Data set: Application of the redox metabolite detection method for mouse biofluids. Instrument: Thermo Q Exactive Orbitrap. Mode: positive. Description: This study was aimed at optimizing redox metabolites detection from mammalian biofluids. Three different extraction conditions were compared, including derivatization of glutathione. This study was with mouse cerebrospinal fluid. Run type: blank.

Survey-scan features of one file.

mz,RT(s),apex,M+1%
74.096,631,5.2e6,-
162.929,635,1.2e5,-
74.096,638,5.0e6,-
141.051,640,9.2e4,-
136.950,651,9.8e4,-
74.096,662,4.5e6,-
74.096,675,4.6e6,-
164.067,675,1.4e5,-
114.091,690,7.5e5,-
74.096,699,4.5e6,-
204.913,721,7.6e4,-
142.939,730,4.9e5,-
382.837,730,1.0e5,-
262.888,732,3.2e5,-
260.001,732,1.1e5,-
284.869,732,8.3e4,-
74.096,734,4.2e6,-
218.975,734,7.3e4,-
240.956,736,7.6e4,-
164.920,738,3.5e5,-
171.149,740,1.3e6,-
114.091,740,7.6e5,-
277.199,740,1.3e5,-
74.096,756,4.2e6,-
202.922,760,9.1e4,-
74.096,780,3.9e6,-
139.018,780,1.2e5,-
74.096,795,3.6e6,-
171.149,808,1.3e6,-
74.096,811,3.9e6,-
172.133,817,1.6e5,-
114.091,819,7.5e5,-
139.018,828,1.1e5,-
74.096,847,3.9e6,-
139.018,847,1.0e5,-
114.091,850,6.8e5,-
139.018,855,9.0e4,-
171.149,859,1.3e6,-
135.102,861,6.0e5,-
171.149,870,1.3e6,-
